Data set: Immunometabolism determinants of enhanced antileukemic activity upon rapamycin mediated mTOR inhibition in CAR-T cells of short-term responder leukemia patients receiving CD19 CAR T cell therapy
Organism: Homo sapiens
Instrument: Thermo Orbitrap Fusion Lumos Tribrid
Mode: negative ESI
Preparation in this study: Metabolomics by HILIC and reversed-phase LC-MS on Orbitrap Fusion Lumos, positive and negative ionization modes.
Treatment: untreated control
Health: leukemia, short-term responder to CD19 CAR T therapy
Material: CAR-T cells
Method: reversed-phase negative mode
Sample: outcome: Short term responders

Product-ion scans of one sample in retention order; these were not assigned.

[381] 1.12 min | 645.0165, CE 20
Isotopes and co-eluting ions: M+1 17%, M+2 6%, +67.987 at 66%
strong (>30%): 305.078 384.087 441.053 112.985 248.960 373.065
medium (5-30%): 385.090 237.091 180.973 124.007 316.948 509.041
weak (<5%): 497.171

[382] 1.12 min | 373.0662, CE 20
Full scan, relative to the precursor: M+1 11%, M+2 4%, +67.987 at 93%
strong (>30%): 237.091 305.078
medium (5-30%): 112.985
weak (<5%): 238.094

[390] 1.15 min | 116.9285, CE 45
strong (>30%): 99.925
medium (5-30%): 116.928

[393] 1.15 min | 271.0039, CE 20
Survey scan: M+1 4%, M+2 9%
strong (>30%): 124.007

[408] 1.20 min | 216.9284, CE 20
strong (>30%): 96.969
medium (5-30%): 78.959

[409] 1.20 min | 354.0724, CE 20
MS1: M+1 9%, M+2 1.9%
strong (>30%): 96.969
weak (<5%): 78.959

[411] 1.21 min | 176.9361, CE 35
strong (>30%): 78.959

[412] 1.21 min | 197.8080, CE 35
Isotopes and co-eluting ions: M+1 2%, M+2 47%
strong (>30%): 162.839 160.842
medium (5-30%): 78.959

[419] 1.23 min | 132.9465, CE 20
strong (>30%): 96.969
medium (5-30%): 78.959

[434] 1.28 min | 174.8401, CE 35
strong (>30%): 116.928 174.839 78.959
medium (5-30%): 42.927

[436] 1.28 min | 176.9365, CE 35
strong (>30%): 78.959

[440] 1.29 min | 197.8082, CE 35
strong (>30%): 162.839 160.842
weak (<5%): 197.808

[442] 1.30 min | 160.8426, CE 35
strong (>30%): 160.842
medium (5-30%): 89.024 61.988 47.061 42.922 101.893

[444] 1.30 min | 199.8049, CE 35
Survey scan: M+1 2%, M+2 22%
strong (>30%): 162.839 164.836
weak (<5%): 199.805

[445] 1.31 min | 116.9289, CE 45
strong (>30%): 99.925
medium (5-30%): 116.928

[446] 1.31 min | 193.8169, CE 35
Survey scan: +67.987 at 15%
strong (>30%): 158.846

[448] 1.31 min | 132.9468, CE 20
strong (>30%): 96.969
medium (5-30%): 78.959

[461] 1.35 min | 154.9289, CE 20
strong (>30%): 96.969
medium (5-30%): 78.959 136.917

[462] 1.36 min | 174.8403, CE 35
strong (>30%): 116.928
medium (5-30%): 174.839 99.926 129.869 78.959
weak (<5%): 62.993 121.116

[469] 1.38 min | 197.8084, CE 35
strong (>30%): 162.839 160.842

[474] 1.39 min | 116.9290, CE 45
strong (>30%): 99.925
medium (5-30%): 116.928

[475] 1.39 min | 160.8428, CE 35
strong (>30%): 160.842 89.024
medium (5-30%): 59.014 132.917 92.928 73.029 43.019 155.842 72.938 159.068 109.111 147.896 85.100 60.934

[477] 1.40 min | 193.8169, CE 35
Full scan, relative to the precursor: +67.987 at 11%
strong (>30%): 158.846
medium (5-30%): 78.959
weak (<5%): 193.815

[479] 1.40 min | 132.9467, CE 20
strong (>30%): 96.969
medium (5-30%): 78.959

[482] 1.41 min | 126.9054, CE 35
strong (>30%): 126.905
medium (5-30%): 41.003 41.998
weak (<5%): 40.022 82.031

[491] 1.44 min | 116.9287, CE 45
strong (>30%): 100.926

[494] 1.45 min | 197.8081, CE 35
strong (>30%): 162.839 160.842
medium (5-30%): 91.912
weak (<5%): 107.907

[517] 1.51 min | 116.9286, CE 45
strong (>30%): 99.925
medium (5-30%): 116.928

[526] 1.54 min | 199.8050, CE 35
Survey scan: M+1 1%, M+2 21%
strong (>30%): 162.839 164.836 93.909
medium (5-30%): 66.944 99.925 115.951 109.903 114.951 99.956 98.957 68.099 150.814 69.915 112.930 142.946 78.959 50.038 183.861

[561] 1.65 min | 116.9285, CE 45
strong (>30%): 99.925
medium (5-30%): 116.928

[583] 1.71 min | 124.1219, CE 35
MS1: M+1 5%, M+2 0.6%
strong (>30%): 87.925 79.957
medium (5-30%): 124.122 105.936 72.016 92.030

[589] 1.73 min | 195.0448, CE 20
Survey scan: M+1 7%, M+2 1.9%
strong (>30%): 113.021 114.027 89.021 112.015 88.048 88.015
medium (5-30%): 89.054 87.042 90.027 195.044 60.053 132.038
weak (<5%): 104.929 61.059 96.969

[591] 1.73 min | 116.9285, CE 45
strong (>30%): 99.925
medium (5-30%): 116.928

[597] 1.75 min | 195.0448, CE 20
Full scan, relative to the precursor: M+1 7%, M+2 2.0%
strong (>30%): 114.024 115.031 89.021 113.018 90.024 89.051
medium (5-30%): 88.015 89.018 88.048 90.058 88.045 113.021 112.015 90.027 133.041 89.054 87.042 91.031 61.056 124.121 60.053
weak (<5%): 61.059

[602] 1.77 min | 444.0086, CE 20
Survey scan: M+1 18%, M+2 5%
strong (>30%): 266.033 203.966
medium (5-30%): 178.053 222.043 292.012 159.976 204.973 187.971 310.023 206.015 221.976 337.984
weak (<5%): 265.966 133.997 267.035 232.969

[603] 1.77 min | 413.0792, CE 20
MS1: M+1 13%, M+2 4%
strong (>30%): 195.044
weak (<5%): 114.027 113.021 196.048

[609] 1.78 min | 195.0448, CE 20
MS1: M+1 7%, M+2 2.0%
strong (>30%): 113.021 89.021 115.025 114.027 88.048 116.031 88.015 112.015 91.025
medium (5-30%): 114.019 90.052 89.054 87.042 90.019 90.027 60.053 91.059 61.059 78.959 90.024 92.032 89.046

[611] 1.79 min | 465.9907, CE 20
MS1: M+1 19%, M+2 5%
strong (>30%): 332.004 288.015
medium (5-30%): 375.994 261.969 272.020 221.035 221.976 316.009 333.009 359.999 306.026 203.966 311.981
weak (<5%): 195.044 422.001 262.974 243.958 289.018 176.979 360.974

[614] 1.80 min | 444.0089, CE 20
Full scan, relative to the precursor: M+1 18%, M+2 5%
strong (>30%): 267.036 232.969 203.966 266.033 204.969
medium (5-30%): 293.015 338.991 179.056 178.053 223.046 222.043 159.976 292.012 248.964 320.982 311.026 207.017 187.971 295.878 205.976 206.015 268.037

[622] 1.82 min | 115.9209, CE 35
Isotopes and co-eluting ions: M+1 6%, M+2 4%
strong (>30%): 99.925
medium (5-30%): 115.920

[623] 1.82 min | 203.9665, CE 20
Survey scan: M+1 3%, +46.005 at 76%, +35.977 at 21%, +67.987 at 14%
strong (>30%): 133.997 149.992 159.976 89.941 127.920
medium (5-30%): 131.982

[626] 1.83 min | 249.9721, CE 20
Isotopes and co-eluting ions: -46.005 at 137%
strong (>30%): 133.997 159.976
medium (5-30%): 104.928 118.002 96.972 99.926 77.875 45.977 149.070 68.005 86.883

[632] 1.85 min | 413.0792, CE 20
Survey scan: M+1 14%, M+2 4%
strong (>30%): 195.044
weak (<5%): 113.021 114.027 196.048

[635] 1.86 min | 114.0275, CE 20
strong (>30%): 68.995 69.999
weak (<5%): 114.027

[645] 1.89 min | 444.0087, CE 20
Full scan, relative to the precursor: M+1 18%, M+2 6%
strong (>30%): 266.033 203.966
medium (5-30%): 178.053 222.043 292.012 159.976 204.973 187.971 206.015 310.023 221.977
weak (<5%): 133.997 337.984 265.966 232.968

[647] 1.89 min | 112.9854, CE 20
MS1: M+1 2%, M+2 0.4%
strong (>30%): 68.995

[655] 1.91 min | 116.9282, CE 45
strong (>30%): 99.925
medium (5-30%): 116.928

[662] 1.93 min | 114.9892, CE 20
strong (>30%): 68.995
weak (<5%): 69.999 114.989

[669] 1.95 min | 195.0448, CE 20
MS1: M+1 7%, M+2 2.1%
strong (>30%): 113.021 114.027 89.021 88.048 112.015 88.015
medium (5-30%): 89.054 87.042 90.027 60.053 195.044 132.038 104.929 61.059

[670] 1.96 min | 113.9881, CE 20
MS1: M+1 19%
strong (>30%): 68.995 69.999
medium (5-30%): 113.989

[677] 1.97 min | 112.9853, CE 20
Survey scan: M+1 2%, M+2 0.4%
strong (>30%): 68.995
weak (<5%): 112.985

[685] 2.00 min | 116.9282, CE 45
strong (>30%): 99.925
medium (5-30%): 116.928

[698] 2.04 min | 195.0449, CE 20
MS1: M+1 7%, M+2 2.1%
strong (>30%): 113.021 114.027 89.021 88.048 112.015 88.015
medium (5-30%): 89.054 87.042 104.929 195.044 90.027 60.053 132.038 61.059
weak (<5%): 131.031 111.008 96.969 59.047 132.935

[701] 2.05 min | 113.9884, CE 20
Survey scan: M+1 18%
strong (>30%): 68.995 69.999
medium (5-30%): 113.989

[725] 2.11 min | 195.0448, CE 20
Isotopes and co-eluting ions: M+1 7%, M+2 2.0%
strong (>30%): 113.021 114.027 89.021 112.015 88.048 88.015
medium (5-30%): 89.054 104.929 87.042 90.027 195.044 132.038 60.053 61.059
weak (<5%): 96.969 160.842 132.935 133.044

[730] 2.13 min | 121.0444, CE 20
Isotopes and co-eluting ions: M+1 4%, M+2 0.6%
strong (>30%): 77.054
medium (5-30%): 121.044 102.027

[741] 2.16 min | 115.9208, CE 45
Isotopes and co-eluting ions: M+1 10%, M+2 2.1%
strong (>30%): 99.925
medium (5-30%): 115.920
weak (<5%): 83.931 41.998

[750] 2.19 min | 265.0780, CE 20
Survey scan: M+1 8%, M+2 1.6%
strong (>30%): 121.044
weak (<5%): 117.935 77.054

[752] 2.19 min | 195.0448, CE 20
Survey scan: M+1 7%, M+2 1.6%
strong (>30%): 113.021 89.021 114.027 88.048 112.015 88.015
medium (5-30%): 89.054 87.042 90.027 195.044 104.929 60.053 132.038 96.969 61.059 160.842
weak (<5%): 131.031 87.008

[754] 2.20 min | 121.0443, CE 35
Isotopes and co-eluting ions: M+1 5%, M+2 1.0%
strong (>30%): 78.058 77.054
weak (<5%): 103.031
